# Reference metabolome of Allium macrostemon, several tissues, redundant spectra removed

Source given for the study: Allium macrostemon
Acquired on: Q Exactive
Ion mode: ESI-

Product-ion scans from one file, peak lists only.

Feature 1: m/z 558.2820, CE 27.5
78.959:13 140.012:2 196.037:3 214.049:3 279.233:100 280.237:6 476.278:30 477.280:3

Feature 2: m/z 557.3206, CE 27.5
61.988:100

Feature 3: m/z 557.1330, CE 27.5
59.014:3 61.988:7 99.926:16 115.921:22 116.929:100 117.929:4 184.919:3 453.122:4 471.133:5 495.132:2 513.143:6 557.132:20

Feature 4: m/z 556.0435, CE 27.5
61.988:100

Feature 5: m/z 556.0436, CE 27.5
61.988:100 69.383:3

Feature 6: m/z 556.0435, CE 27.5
61.988:100 358.114:2

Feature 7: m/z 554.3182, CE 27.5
61.988:100 79.957:3 80.965:15 94.981:3 164.987:3 225.007:4

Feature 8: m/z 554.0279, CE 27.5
61.988:100

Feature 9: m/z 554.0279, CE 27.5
61.988:100

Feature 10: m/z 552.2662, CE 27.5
61.988:100

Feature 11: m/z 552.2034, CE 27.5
78.959:100 96.970:6 99.926:12 114.949:9 115.921:16 141.960:14 152.996:52 178.884:6 179.892:21 180.901:8 196.895:41 235.918:6 255.233:27 409.236:8 492.158:8 516.182:16 534.193:6 552.203:40

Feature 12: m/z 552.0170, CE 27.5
61.988:100

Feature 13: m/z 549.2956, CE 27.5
59.014:4 71.014:5 78.959:12 79.957:3 89.024:2 96.960:100 96.969:20 101.025:4 113.025:2 161.046:3 387.202:2

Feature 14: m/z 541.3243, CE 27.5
60.993:15 87.009:3 88.988:100 89.024:3

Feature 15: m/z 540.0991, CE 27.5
59.014:5 61.988:97 71.014:5 78.959:3 173.009:4 174.016:8 243.030:23 257.045:8 270.017:7 271.025:30 285.040:13 286.046:5 299.020:9 300.028:4 314.043:42 315.050:9 477.104:100 478.107:10

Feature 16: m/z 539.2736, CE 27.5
61.988:99 78.959:100 241.216:96 279.234:50 370.402:48 381.010:52 392.713:45 521.705:59

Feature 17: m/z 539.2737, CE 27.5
61.988:34 80.965:21 97.065:18 279.232:100 323.819:21 326.086:22 367.913:23 372.160:19

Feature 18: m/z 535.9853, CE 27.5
61.988:100 78.959:2 152.995:2 174.017:4 279.000:4 342.944:3

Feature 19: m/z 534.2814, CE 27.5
61.988:3 78.959:24 140.012:7 152.996:3 196.038:13 255.233:100 256.236:7 452.278:61 453.279:5

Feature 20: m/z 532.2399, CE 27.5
61.988:100 71.014:2 78.959:14 87.009:2 96.960:3 112.981:2 112.988:11 152.996:5 154.999:7 178.884:3 180.900:5 196.895:52 277.218:4 279.232:3

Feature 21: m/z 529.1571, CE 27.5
52.022:3 55.016:4 59.014:80 61.988:10 71.014:4 73.012:4 79.957:3 81.035:4 85.029:3 96.960:5 127.022:7 136.963:4 152.825:4 174.018:5 209.118:100 210.123:5 347.253:4

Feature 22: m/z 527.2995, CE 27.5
61.988:100 78.959:77 96.960:70 138.879:59 436.390:69 474.388:63

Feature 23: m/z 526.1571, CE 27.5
59.014:6 61.988:100 71.014:2 78.959:2 143.047:3 306.077:2 329.234:7

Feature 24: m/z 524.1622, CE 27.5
61.988:100

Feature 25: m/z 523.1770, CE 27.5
78.959:81 99.926:16 110.985:14 115.921:29 116.929:18 178.885:9 179.892:34 180.901:13 193.908:38 194.916:23 196.895:51 249.934:5 255.233:6 266.935:3 355.157:3 411.185:6 475.155:3 523.177:100

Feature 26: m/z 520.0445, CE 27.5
59.014:4 61.988:100 73.012:3

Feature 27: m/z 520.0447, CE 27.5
59.014:5 61.988:100 71.052:3 73.012:4

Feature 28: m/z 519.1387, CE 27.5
61.988:2 70.996:21 76.970:2 87.009:4 89.007:100 135.984:6 159.012:3 177.023:97 178.025:2

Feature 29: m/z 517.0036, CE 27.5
59.014:61 61.988:3 174.992:29 201.026:10 217.003:100 218.007:3 359.015:12 374.992:57 375.996:3

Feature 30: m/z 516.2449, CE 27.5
61.988:100

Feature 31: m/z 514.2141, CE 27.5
61.988:100

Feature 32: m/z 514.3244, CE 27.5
61.988:100

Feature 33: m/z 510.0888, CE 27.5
59.014:5 61.988:84 99.045:3 151.003:2 227.035:37 228.039:2 255.030:47 256.035:6 284.033:50 285.040:21 447.093:100 448.097:9

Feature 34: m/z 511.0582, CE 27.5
142.999:4 173.009:5 174.017:100 175.021:3 279.000:34 511.059:6

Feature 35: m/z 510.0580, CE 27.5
59.014:6 60.975:11 61.988:100 63.962:2 71.014:3 89.007:5 89.024:3 97.012:3 101.024:3 109.012:2 113.043:3 115.023:5 137.031:7 143.000:62 152.054:47 158.994:2 161.010:38 249.008:4

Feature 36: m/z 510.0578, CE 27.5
59.014:7 60.975:12 61.988:55 63.962:5 71.014:3 76.970:2 79.957:2 89.007:5 99.045:3 113.043:3 115.022:8 137.030:14 142.999:59 152.054:100 153.057:4 158.994:6 161.010:40 249.007:4

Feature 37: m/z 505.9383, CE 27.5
59.014:2 61.988:100

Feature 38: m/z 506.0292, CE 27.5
59.014:4 61.988:100 71.014:3 101.025:2

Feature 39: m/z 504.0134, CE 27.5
59.014:4 61.988:100

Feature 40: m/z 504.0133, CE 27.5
59.014:2 61.988:100

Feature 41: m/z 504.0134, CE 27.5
61.988:100

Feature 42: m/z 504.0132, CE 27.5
59.014:2 61.988:100

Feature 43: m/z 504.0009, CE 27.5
59.014:30 60.017:2 61.988:100 174.992:7 201.026:4 202.027:4 203.023:4 204.000:7 217.003:29 218.006:9 219.977:55 220.998:3 359.014:2 360.017:7 361.013:9 361.986:23 362.995:3

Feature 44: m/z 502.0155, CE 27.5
59.014:4 61.988:100

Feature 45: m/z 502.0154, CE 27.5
59.014:4 61.988:100

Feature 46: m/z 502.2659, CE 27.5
61.988:100

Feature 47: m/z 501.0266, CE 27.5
59.014:73 69.990:2 157.035:3 174.992:21 201.025:31 202.027:3 217.003:100 218.007:3 343.036:3 359.014:65 360.017:7

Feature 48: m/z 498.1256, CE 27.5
61.988:100

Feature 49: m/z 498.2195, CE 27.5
61.988:100

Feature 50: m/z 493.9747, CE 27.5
59.014:4 61.988:100 135.948:5 199.148:3 244.736:3 420.352:4

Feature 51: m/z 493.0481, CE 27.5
71.014:2 99.009:3 112.988:9 142.999:10 173.009:15 174.017:100 175.020:3 279.000:21 493.050:2

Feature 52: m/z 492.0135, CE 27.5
59.014:4 61.988:100

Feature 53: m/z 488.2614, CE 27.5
61.988:100 78.959:2 152.996:4

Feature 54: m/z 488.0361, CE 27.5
59.014:3 61.988:100

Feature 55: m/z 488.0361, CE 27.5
59.014:4 61.988:100 162.839:4 375.879:2

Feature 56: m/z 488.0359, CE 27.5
59.014:3 61.988:100

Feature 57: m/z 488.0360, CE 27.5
59.014:9 61.988:100 71.014:2 255.029:2 283.025:3 284.032:3 285.040:5 326.072:8

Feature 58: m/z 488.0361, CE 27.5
59.014:7 61.988:100 255.030:2 283.024:2 284.033:2 285.041:4 326.071:5

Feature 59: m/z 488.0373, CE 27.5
59.014:17 61.988:100 71.014:3 101.024:2 113.024:2 255.030:4 283.026:3 284.032:2 285.038:2 326.071:3

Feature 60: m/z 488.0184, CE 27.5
59.014:4 61.988:100 71.891:2 139.098:2 198.059:2 327.887:2

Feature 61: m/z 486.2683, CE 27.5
88.040:54 147.082:2 163.113:3 187.113:2 337.217:100 338.220:12 486.269:12

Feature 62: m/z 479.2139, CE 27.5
57.035:6 59.014:20 61.988:14 71.014:10 85.030:5 89.024:5 99.009:18 99.045:5 101.024:8 113.024:6 125.097:6 163.113:8 181.123:17 199.134:14 207.103:28 225.113:47 243.124:31 479.208:100

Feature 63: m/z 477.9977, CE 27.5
57.035:4 59.014:5 61.988:100 99.045:3

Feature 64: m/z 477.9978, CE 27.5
59.014:3 61.988:100

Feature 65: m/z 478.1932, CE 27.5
59.014:7 61.988:100 71.014:2

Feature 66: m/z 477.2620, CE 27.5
59.014:23 61.988:37 78.959:16 279.232:100 280.237:16 300.999:32 312.722:13 321.244:19

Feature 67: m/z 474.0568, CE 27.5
59.014:4 61.988:100

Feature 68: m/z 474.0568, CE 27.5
59.014:4 61.988:100

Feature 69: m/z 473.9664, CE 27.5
59.014:3 61.988:100

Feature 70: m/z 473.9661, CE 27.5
59.014:7 61.988:100 89.024:2 101.025:2 251.164:2

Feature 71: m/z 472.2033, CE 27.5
59.014:78 60.017:6 61.988:100 71.014:5 87.009:2 121.030:7 136.974:3 160.017:2 173.009:3 174.017:48 175.041:6 227.035:3 255.030:6 279.001:7 283.026:3 284.033:3 285.040:4 311.067:7

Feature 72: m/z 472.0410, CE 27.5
59.014:3 61.988:100

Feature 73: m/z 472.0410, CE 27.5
59.014:3 61.988:100 174.017:5 237.150:6 279.001:3

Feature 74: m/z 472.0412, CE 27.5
61.988:100 69.902:2
